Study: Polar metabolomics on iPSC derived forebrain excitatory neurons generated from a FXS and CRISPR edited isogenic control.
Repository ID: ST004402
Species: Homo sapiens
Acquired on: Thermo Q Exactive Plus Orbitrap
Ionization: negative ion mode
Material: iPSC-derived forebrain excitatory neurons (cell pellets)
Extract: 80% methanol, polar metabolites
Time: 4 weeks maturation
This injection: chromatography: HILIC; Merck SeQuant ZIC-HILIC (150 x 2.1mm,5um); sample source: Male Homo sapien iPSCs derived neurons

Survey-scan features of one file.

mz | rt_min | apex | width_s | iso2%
118.050 | 9.27 | 2.7e5 | 36 | -
147.029 | 9.29 | 1.6e6 | 13 | -
134.046 | 9.29 | 3.0e5 | 9 | -
117.018 | 9.32 | 5.5e5 | 13 | -
129.018 | 9.32 | 4.6e5 | 13 | -
91.029 | 9.32 | 2.7e5 | 4 | -
93.033 | 9.34 | 4.1e5 | 9 | -
606.075 | 9.34 | 3.1e5 | 12 | -
121.051 | 9.39 | 3.9e5 | 7 | -
172.957 | 9.41 | 4.3e5 | 19 | -
118.040 | 9.41 | 4.3e5 | 19 | -
90.970 | 9.44 | 3.0e5 | 106 | -
106.040 | 9.46 | 3.4e6 | 20 | -
107.035 | 9.46 | 2.0e6 | 23 | -
109.039 | 9.46 | 9.3e5 | 22 | -
132.056 | 9.46 | 9.1e5 | 23 | -
145.051 | 9.46 | 8.6e5 | 39 | -
91.029 | 9.46 | 4.6e5 | 4 | -
121.051 | 9.46 | 4.3e5 | 4 | -
122.035 | 9.46 | 4.2e5 | 38 | -
163.062 | 9.46 | 4.0e5 | 38 | -
134.035 | 9.46 | 3.8e5 | 32 | -
136.051 | 9.46 | 3.5e5 | 30 | -
93.033 | 9.49 | 4.5e5 | 6 | -
140.011 | 9.53 | 1.3e6 | 4 | -
114.055 | 9.56 | 1.1e6 | 22 | -
130.086 | 9.56 | 8.2e5 | 16 | -
148.051 | 9.56 | 4.8e5 | 33 | -
91.029 | 9.56 | 4.7e5 | 7 | -
93.033 | 9.56 | 4.3e5 | 6 | -
121.051 | 9.56 | 3.9e5 | 10 | -
136.051 | 9.56 | 3.1e5 | 12 | -
78.958 | 9.58 | 2.6e6 | 6 | -
193.035 | 9.61 | 1.4e7 | 12 | 1
113.023 | 9.61 | 9.3e5 | 15 | -
131.034 | 9.61 | 4.6e5 | 7 | -
175.024 | 9.61 | 4.3e5 | 20 | -
133.013 | 9.61 | 4.1e5 | 9 | -
103.002 | 9.61 | 3.7e5 | 19 | -
167.996 | 9.61 | 3.6e5 | 10 | -
101.023 | 9.61 | 2.9e5 | 28 | -
387.078 | 9.61 | 2.6e5 | 4 | -
395.064 | 9.61 | 7.4e5 | 6 | 4
96.968 | 9.63 | 5.6e6 | 4 | -
89.023 | 9.63 | 5.1e5 | 33 | -
291.013 | 9.64 | 3.3e5 | 12 | -
140.011 | 9.66 | 5.8e6 | 12 | 1
131.034 | 9.66 | 4.7e5 | 7 | -
91.029 | 9.66 | 4.4e5 | 4 | -
93.033 | 9.68 | 4.8e5 | 6 | -
237.988 | 9.70 | 7.0e5 | 13 | -
98.972 | 9.70 | 4.0e5 | 6 | -
115.002 | 9.73 | 3.6e5 | 6 | -
96.968 | 9.78 | 6.6e7 | 10 | -
132.056 | 9.78 | 6.9e5 | 6 | -
176.935 | 9.80 | 2.4e7 | 12 | -
131.035 | 9.80 | 5.3e5 | 6 | -
196.950 | 9.80 | 4.3e5 | 25 | -
178.939 | 9.80 | 3.6e5 | 20 | -
78.958 | 9.82 | 3.5e7 | 17 | -
194.946 | 9.82 | 2.6e7 | 22 | -
414.846 | 9.82 | 2.6e6 | 22 | 2
158.924 | 9.82 | 2.1e6 | 20 | -
292.924 | 9.82 | 1.9e6 | 35 | 3
130.086 | 9.82 | 7.5e5 | 10 | -
210.007 | 9.82 | 6.3e5 | 14 | -
98.972 | 9.82 | 6.2e5 | 13 | -
216.928 | 9.82 | 5.4e5 | 83 | -
134.046 | 9.82 | 3.4e5 | 33 | -
80.962 | 9.82 | 2.9e5 | 22 | -
189.003 | 9.82 | 2.5e5 | 13 | -
133.013 | 9.85 | 5.8e6 | 13 | 1
115.002 | 9.85 | 8.1e5 | 12 | -
512.823 | 9.85 | 7.4e5 | 26 | -
334.880 | 9.85 | 5.6e5 | 45 | -
89.023 | 9.85 | 5.1e5 | 20 | -
390.901 | 9.85 | 3.3e5 | 32 | -
161.044 | 9.87 | 3.8e5 | 16 | -
96.968 | 9.90 | 5.6e7 | 10 | -
179.055 | 9.90 | 4.4e6 | 14 | 1
93.033 | 9.90 | 5.1e5 | 41 | -
114.055 | 9.92 | 1.1e6 | 47 | -
136.050 | 9.92 | 3.3e5 | 7 | -
82.028 | 9.92 | 2.9e5 | 47 | -
81.044 | 9.92 | 2.5e5 | 61 | -
106.040 | 9.95 | 4.3e6 | 38 | -
107.035 | 9.95 | 2.3e6 | 16 | -
132.056 | 9.95 | 8.0e5 | 10 | -
83.024 | 9.95 | 6.3e5 | 45 | -
90.008 | 9.95 | 4.3e5 | 6 | -
78.958 | 9.97 | 2.1e7 | 7 | -
109.039 | 9.97 | 8.9e5 | 19 | -
136.050 | 9.99 | 2.6e5 | 12 | -
314.906 | 10.04 | 5.3e5 | 73 | -
135.944 | 10.04 | 3.4e5 | 44 | -
412.883 | 10.04 | 2.3e5 | 59 | -
96.968 | 10.07 | 2.9e7 | 13 | -
78.958 | 10.07 | 1.5e7 | 10 | -
94.979 | 10.07 | 8.8e5 | 4 | -
130.086 | 10.07 | 7.6e5 | 9 | -
132.056 | 10.09 | 8.7e5 | 9 | -
505.989 | 10.11 | 6.6e5 | 19 | 4
152.985 | 10.14 | 4.1e5 | 13 | -
565.048 | 10.17 | 6.5e5 | 12 | 5
109.039 | 10.19 | 1.1e6 | 4 | -
132.056 | 10.19 | 9.3e5 | 15 | -
91.029 | 10.19 | 5.3e5 | 30 | -
148.051 | 10.19 | 4.5e5 | 10 | -
136.051 | 10.19 | 3.9e5 | 20 | -
90.008 | 10.19 | 3.6e5 | 9 | -
78.958 | 10.21 | 9.6e6 | 12 | -
134.046 | 10.24 | 3.6e5 | 99 | -
364.082 | 10.24 | 4.8e5 | 10 | 5
96.968 | 10.28 | 1.5e7 | 13 | -
89.023 | 10.28 | 4.7e5 | 10 | -
170.996 | 10.28 | 2.5e5 | 70 | -
90.008 | 10.31 | 2.2e5 | 7 | -
196.894 | 10.38 | 4.2e5 | 58 | -
80.964 | 10.38 | 3.9e5 | 82 | -
303.084 | 10.44 | 9.1e6 | 13 | 2
285.073 | 10.44 | 3.4e6 | 13 | 2
107.035 | 10.46 | 2.0e6 | 19 | -
401.061 | 10.46 | 2.0e6 | 13 | 3
154.974 | 10.46 | 8.7e5 | 13 | -
109.039 | 10.46 | 7.7e5 | 6 | -
91.029 | 10.46 | 4.6e5 | 16 | -
459.066 | 10.46 | 3.7e5 | 9 | -
96.968 | 10.48 | 8.9e6 | 6 | -
106.040 | 10.55 | 2.7e6 | 6 | -
176.935 | 10.55 | 2.0e6 | 7 | -
184.985 | 10.55 | 4.4e5 | 28 | -
91.029 | 10.55 | 4.0e5 | 7 | -
148.051 | 10.58 | 3.5e5 | 9 | -
96.968 | 10.60 | 8.0e6 | 15 | -
78.958 | 10.60 | 4.2e6 | 7 | -
93.033 | 10.63 | 4.6e5 | 19 | -
254.913 | 10.63 | 4.2e5 | 54 | -
236.902 | 10.65 | 2.3e5 | 77 | -
130.086 | 10.70 | 7.3e5 | 7 | -
168.980 | 10.72 | 1.4e6 | 13 | 5
91.029 | 10.72 | 5.7e5 | 12 | -
89.023 | 10.72 | 5.3e5 | 45 | -
105.045 | 10.72 | 3.1e5 | 22 | -
128.932 | 10.72 | 2.8e5 | 163 | -
131.035 | 10.75 | 8.6e5 | 26 | -
130.086 | 10.77 | 6.5e5 | 7 | -
90.008 | 10.77 | 4.1e5 | 20 | -
254.991 | 10.82 | 4.5e6 | 16 | -
88.987 | 10.82 | 3.0e5 | 9 | -
106.040 | 10.85 | 4.3e6 | 18 | -
109.039 | 10.85 | 1.1e6 | 63 | -
83.024 | 10.85 | 6.8e5 | 26 | -
93.033 | 10.87 | 4.3e5 | 10 | -
166.974 | 10.87 | 2.6e5 | 15 | -
149.046 | 10.87 | 2.3e5 | 20 | -
96.959 | 10.89 | 2.8e6 | 18 | -
121.051 | 10.89 | 5.9e5 | 32 | -
122.035 | 10.89 | 5.7e5 | 19 | -
130.040 | 10.89 | 4.8e5 | 47 | -
133.051 | 10.89 | 4.3e5 | 26 | -
130.086 | 10.92 | 5.9e5 | 6 | -
611.145 | 10.97 | 6.9e5 | 11 | 9
96.959 | 11.02 | 1.2e7 | 7 | -
106.040 | 11.04 | 3.4e6 | 9 | -
194.936 | 11.04 | 7.0e5 | 22 | -
122.035 | 11.04 | 4.3e5 | 7 | -
91.029 | 11.04 | 4.2e5 | 6 | -
80.964 | 11.04 | 3.3e5 | 13 | -
98.955 | 11.09 | 7.1e5 | 12 | -
96.959 | 11.11 | 1.5e7 | 12 | -
194.927 | 11.11 | 2.7e6 | 10 | -
174.937 | 11.11 | 4.9e5 | 15 | -
138.970 | 11.11 | 4.1e5 | 15 | -
216.909 | 11.11 | 3.6e5 | 10 | -
216.919 | 11.11 | 2.7e5 | 15 | -
196.923 | 11.11 | 2.6e5 | 10 | -
91.029 | 11.14 | 4.1e5 | 13 | -
93.033 | 11.21 | 4.3e5 | 12 | -
83.024 | 11.21 | 4.1e5 | 22 | -
80.964 | 11.24 | 3.1e5 | 7 | -
96.968 | 11.26 | 3.7e6 | 16 | -
191.019 | 11.28 | 3.3e6 | 34 | 1
111.008 | 11.28 | 4.3e5 | 28 | -
93.033 | 11.31 | 4.1e5 | 9 | -
130.086 | 11.33 | 6.8e5 | 13 | -
175.024 | 11.33 | 3.5e5 | 13 | -
83.024 | 11.36 | 6.5e5 | 7 | -
91.029 | 11.36 | 4.9e5 | 6 | -
121.051 | 11.36 | 4.0e5 | 31 | -
122.035 | 11.38 | 4.2e5 | 22 | -
92.024 | 11.38 | 4.2e5 | 75 | -
96.968 | 11.46 | 3.4e6 | 10 | -
194.946 | 11.46 | 8.4e5 | 50 | -
83.024 | 11.46 | 3.2e5 | 6 | -
80.964 | 11.46 | 3.0e5 | 12 | -
174.946 | 11.48 | 2.4e5 | 90 | -
91.029 | 11.50 | 3.6e5 | 12 | -
93.033 | 11.53 | 4.2e5 | 6 | -
80.964 | 11.63 | 2.8e5 | 10 | -
134.046 | 11.63 | 2.8e5 | 6 | -
